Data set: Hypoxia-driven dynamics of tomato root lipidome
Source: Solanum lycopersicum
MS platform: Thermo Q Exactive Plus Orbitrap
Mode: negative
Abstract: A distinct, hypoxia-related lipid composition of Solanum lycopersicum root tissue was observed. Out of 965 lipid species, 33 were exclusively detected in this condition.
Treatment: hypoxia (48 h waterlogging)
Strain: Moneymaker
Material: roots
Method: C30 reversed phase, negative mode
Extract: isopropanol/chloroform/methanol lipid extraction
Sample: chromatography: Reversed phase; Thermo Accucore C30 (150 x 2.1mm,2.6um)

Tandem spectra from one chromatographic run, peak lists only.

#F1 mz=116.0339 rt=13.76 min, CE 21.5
99.924(100)
100.924(5)

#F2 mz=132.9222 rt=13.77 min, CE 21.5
100.932(6)
115.919(100)
116.920(5)
132.922(21)

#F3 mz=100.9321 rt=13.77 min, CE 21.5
83.929(1)
100.932(100)

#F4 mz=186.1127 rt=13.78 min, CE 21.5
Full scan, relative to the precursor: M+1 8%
125.096(63)
139.888(3)
142.897(5)
158.892(13)
186.113(100)

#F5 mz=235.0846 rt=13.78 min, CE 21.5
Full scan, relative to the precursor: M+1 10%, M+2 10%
53.027(24)
79.085(21)
90.932(83)
103.919(33)
145.016(100)
145.929(28)
146.958(57)
173.010(30)
175.143(26)
202.939(37)
219.266(45)

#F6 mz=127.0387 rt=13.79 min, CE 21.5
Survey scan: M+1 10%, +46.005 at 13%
60.905(23)
83.049(100)
127.039(56)

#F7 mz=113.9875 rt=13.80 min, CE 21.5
68.994(100)
69.998(93)
70.912(15)
97.930(15)
113.988(18)

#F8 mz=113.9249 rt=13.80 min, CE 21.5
68.994(80)
69.998(71)
97.930(11)
113.925(100)

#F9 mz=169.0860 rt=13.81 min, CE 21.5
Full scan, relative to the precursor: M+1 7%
71.049(8)
97.064(7)
123.080(5)
125.060(9)
125.096(100)
169.086(39)

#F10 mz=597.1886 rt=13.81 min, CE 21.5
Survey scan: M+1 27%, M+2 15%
61.909(5)
100.932(16)
112.984(15)
115.919(51)
158.974(100)
462.996(6)

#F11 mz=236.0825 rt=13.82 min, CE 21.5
70.894(79)
87.924(19)
91.930(20)
103.919(46)
145.930(24)
174.008(29)
176.024(87)
178.040(100)
178.131(13)
190.927(16)
209.237(14)
236.085(27)

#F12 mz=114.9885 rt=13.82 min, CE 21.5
68.994(36)
97.930(9)
99.924(100)
114.989(5)

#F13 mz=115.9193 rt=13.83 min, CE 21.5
73.028(1)
99.924(11)
115.919(100)

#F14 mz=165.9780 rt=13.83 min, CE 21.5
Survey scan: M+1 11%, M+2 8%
51.205(2)
58.319(2)
67.807(2)
70.655(12)
122.023(2)
165.978(100)

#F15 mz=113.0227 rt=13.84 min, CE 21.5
68.994(100)

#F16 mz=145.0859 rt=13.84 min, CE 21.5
83.049(16)
99.080(7)
99.924(4)
100.932(40)
101.059(13)
101.932(5)
115.919(100)
116.919(9)
116.927(4)
145.085(9)

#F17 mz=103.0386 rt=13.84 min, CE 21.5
57.033(100)
59.049(24)
59.958(7)
100.925(9)
103.039(44)

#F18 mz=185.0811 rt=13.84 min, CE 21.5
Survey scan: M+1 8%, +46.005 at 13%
59.012(12)
97.064(9)
123.080(15)
125.096(26)
140.898(15)
141.091(100)
156.894(42)
167.069(8)
185.081(87)

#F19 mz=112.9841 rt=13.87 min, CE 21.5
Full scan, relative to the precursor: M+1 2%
68.994(100)
112.984(10)

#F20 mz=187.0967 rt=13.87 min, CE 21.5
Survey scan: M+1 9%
59.012(2)
125.096(45)
126.099(3)
142.897(3)
143.898(3)
158.892(3)
159.893(5)
187.097(100)

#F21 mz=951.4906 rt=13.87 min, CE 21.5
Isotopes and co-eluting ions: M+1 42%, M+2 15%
90.932(10)
91.930(11)
146.922(29)
147.920(22)
149.936(100)
192.928(25)
193.926(69)
747.272(5)

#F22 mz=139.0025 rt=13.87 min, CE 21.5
61.981(26)
104.939(23)
111.007(100)
139.003(92)

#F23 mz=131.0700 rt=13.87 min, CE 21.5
71.084(67)
85.064(60)
87.044(100)
99.925(17)
113.022(15)
113.925(55)
119.007(20)
131.070(63)

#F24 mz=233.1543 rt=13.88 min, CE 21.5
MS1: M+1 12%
75.029(1)
83.049(2)
118.965(1)
159.064(1)
233.154(100)

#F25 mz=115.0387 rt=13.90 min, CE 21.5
51.059(8)
59.012(9)
68.994(49)
71.049(11)
83.063(8)
97.929(18)
99.924(100)
115.039(13)

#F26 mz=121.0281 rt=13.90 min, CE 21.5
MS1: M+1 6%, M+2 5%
50.150(3)
60.494(3)
65.095(3)
66.225(3)
70.653(10)
70.657(7)
71.466(3)
94.028(10)
103.720(3)
114.689(3)
121.028(100)

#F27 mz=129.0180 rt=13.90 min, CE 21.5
66.944(33)
84.983(55)
85.028(100)
101.023(39)
129.018(94)

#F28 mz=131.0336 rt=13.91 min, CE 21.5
85.064(29)
87.044(100)
99.925(10)
102.852(10)
113.925(35)
131.034(34)

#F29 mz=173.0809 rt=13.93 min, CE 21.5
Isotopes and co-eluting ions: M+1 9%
59.012(3)
59.903(2)
60.008(3)
93.951(2)
99.924(5)
111.080(55)
129.055(3)
129.091(7)
173.081(100)

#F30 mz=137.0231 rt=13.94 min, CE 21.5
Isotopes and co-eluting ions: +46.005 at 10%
53.006(15)
53.033(13)
93.033(84)
137.023(100)

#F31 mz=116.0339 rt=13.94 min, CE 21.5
73.028(16)
87.044(4)
98.023(7)
99.007(5)
99.924(100)
116.034(5)

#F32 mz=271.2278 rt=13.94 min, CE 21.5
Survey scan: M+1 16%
180.097(3)
271.228(100)

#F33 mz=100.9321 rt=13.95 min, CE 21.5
94.052(2)
100.932(100)

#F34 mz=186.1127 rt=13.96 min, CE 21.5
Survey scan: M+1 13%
125.096(65)
142.095(4)
142.897(3)
158.892(6)
186.113(100)

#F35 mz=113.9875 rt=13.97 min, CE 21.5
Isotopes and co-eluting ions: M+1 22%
66.905(5)
68.994(100)
69.998(81)
70.028(10)
70.036(7)
70.905(14)
70.909(22)
75.881(6)
92.093(6)
97.930(10)
113.988(19)

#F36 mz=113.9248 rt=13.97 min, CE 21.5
68.994(100)
69.998(85)
97.930(11)
113.925(59)

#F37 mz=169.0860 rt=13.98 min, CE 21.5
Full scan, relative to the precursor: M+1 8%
71.049(5)
125.060(7)
125.096(100)
146.981(4)
169.086(38)

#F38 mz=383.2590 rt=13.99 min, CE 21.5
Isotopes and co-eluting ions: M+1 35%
92.116(3)
383.259(100)

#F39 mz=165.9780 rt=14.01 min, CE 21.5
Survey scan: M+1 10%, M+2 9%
51.590(2)
52.553(2)
70.526(17)
71.169(2)
78.145(2)
122.060(3)
165.978(100)

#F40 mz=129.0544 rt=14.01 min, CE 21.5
52.045(29)
85.028(100)
94.858(24)
101.023(31)
107.145(24)
129.055(33)

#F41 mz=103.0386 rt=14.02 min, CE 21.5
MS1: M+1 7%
57.033(100)
59.012(9)
59.049(18)
90.955(8)
103.039(29)

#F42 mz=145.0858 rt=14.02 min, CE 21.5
83.049(20)
99.080(11)
100.932(33)
101.059(22)
101.932(4)
115.919(100)
116.920(10)
116.927(5)
145.086(18)

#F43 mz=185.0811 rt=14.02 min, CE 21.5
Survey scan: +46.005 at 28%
123.080(8)
125.096(23)
140.899(36)
141.091(100)
156.894(50)
185.081(79)

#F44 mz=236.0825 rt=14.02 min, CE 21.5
91.930(37)
103.919(33)
112.138(18)
145.930(18)
174.008(27)
176.024(72)
178.040(100)
236.083(29)

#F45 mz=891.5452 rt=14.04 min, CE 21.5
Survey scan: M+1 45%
68.994(18)
112.984(100)

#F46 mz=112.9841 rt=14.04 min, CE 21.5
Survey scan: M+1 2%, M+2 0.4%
68.994(100)
112.984(10)

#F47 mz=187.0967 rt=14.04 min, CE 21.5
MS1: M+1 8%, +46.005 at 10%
125.096(46)
126.100(2)
142.897(2)
143.898(3)
158.892(4)
159.893(6)
169.086(2)
187.097(100)

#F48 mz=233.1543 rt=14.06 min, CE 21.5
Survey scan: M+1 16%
93.962(1)
97.064(1)
143.094(1)
159.065(2)
233.154(100)

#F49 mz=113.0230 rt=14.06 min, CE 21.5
68.994(100)

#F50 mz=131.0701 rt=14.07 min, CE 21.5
54.075(11)
85.064(42)
87.044(100)
113.925(42)
124.834(12)
131.070(56)

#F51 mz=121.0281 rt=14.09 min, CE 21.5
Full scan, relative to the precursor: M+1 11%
68.860(2)
70.624(11)
70.628(4)
83.435(2)
94.028(4)
116.809(2)
121.028(100)

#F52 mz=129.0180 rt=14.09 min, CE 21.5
85.028(87)
101.023(31)
103.908(22)
122.894(23)
129.018(100)

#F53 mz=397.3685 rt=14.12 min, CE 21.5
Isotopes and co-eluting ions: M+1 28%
162.990(1)
305.948(1)
372.126(1)
397.368(100)

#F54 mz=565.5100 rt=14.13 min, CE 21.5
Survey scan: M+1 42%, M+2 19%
138.875(99)
197.830(87)
305.326(100)

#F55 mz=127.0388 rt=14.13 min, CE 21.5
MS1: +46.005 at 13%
52.922(14)
70.539(100)
71.034(14)
83.049(45)

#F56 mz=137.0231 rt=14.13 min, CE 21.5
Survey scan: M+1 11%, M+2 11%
93.033(100)
137.023(95)

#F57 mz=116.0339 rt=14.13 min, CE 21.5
73.028(9)
97.930(4)
98.023(5)
99.924(100)
116.034(5)

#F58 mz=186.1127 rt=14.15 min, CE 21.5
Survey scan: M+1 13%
69.083(6)
69.087(46)
115.969(3)
125.096(64)
142.897(3)
158.892(8)
186.113(100)

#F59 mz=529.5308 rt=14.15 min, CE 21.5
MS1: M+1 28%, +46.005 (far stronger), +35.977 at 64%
68.956(2)
68.961(7)
223.206(2)
240.233(5)
241.217(4)
244.266(4)
266.249(13)
270.282(5)
282.244(3)
305.318(1)
481.510(1)
497.507(3)
499.522(6)
529.533(100)

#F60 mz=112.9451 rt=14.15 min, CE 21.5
68.994(100)

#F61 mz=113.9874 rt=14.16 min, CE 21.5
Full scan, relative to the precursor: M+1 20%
59.049(4)
68.994(100)
69.998(90)
70.888(16)
97.930(10)
113.987(16)

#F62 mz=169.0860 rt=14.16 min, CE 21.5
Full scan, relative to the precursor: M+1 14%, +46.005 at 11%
71.049(8)
83.049(4)
97.065(6)
125.059(14)
125.096(100)
169.086(45)

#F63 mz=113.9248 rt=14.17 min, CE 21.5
68.994(100)
69.998(96)
97.930(5)
113.925(70)

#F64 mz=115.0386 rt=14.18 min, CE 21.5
68.994(49)
78.106(7)
97.930(19)
99.924(100)
115.039(8)

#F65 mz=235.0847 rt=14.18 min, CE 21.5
90.932(60)
102.932(41)
103.919(33)
128.983(31)
145.016(100)
146.959(75)
173.012(33)

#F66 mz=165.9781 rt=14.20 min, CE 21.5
70.655(14)
74.505(2)
76.266(2)
81.291(2)
87.179(2)
87.705(2)
122.024(3)
165.978(100)

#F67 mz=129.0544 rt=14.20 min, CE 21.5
85.028(100)
92.122(23)
129.054(54)

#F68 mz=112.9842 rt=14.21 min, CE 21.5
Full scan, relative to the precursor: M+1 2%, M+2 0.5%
68.994(100)
112.984(9)

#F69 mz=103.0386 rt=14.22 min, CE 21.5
57.033(100)
59.049(20)
89.019(12)
103.039(37)

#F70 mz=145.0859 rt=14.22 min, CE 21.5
83.049(17)
99.080(8)
100.932(38)
101.059(20)
101.932(6)
115.919(100)
116.919(9)
116.927(5)
145.086(14)

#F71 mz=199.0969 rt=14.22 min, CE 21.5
95.948(15)
137.096(17)
138.912(16)
155.107(64)
156.894(37)
199.097(100)

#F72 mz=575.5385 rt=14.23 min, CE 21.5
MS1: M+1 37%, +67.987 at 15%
529.533(100)

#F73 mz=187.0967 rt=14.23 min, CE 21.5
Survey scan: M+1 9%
125.096(48)
126.100(2)
143.898(4)
158.892(2)
159.893(4)
169.086(2)
187.097(100)

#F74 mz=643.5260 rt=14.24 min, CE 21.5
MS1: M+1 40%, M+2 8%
68.994(12)
112.984(100)

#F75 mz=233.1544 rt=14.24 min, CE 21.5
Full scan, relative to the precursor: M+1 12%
65.961(1)
70.930(2)
70.934(2)
83.048(2)
89.992(1)
92.945(1)
125.971(1)
135.061(1)
159.065(3)
233.154(100)

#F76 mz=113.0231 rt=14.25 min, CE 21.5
68.994(100)

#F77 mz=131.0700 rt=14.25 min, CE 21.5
65.925(11)
85.064(39)
87.044(100)
99.924(29)
113.925(69)
131.070(58)

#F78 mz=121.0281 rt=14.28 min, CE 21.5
70.655(15)
80.215(2)
82.303(2)
94.028(4)
96.477(2)
111.612(3)
121.028(100)

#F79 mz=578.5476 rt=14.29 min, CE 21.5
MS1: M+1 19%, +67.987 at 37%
295.283(13)
324.255(67)
471.330(15)
532.544(100)

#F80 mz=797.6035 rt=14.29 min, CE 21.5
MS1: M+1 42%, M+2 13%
70.895(7)
81.956(5)
241.217(29)
288.293(81)
466.293(5)
737.583(100)

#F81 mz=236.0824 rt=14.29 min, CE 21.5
91.930(11)
103.919(27)
107.926(11)
145.930(14)
174.009(22)
176.025(53)
178.040(100)
190.928(12)
236.083(29)

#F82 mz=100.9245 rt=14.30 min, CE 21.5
57.033(3)
92.867(2)
100.925(100)

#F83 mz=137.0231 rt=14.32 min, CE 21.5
85.868(15)
93.033(100)
108.020(28)
137.023(90)

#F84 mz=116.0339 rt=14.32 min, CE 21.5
73.028(5)
99.924(100)

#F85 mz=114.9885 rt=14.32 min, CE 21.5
68.994(41)
97.930(10)
99.924(100)

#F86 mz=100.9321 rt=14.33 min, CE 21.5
99.924(32)
100.925(33)
100.932(100)
101.023(1)

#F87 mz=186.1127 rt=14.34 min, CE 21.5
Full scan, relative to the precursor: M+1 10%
54.918(2)
70.932(12)
125.096(53)
142.122(3)
142.897(2)
158.892(7)
186.113(100)

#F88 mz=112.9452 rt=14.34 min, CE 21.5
68.994(100)

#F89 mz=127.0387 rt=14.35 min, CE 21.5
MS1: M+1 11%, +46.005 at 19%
55.910(37)
56.892(29)
83.049(100)
109.028(36)
127.039(48)

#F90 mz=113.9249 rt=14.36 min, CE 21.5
68.994(94)
69.998(85)
70.887(5)
70.891(4)
97.930(11)
113.925(100)

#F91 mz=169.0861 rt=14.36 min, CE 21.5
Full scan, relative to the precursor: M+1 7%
71.049(9)
97.064(5)
125.060(7)
125.096(100)
169.086(37)
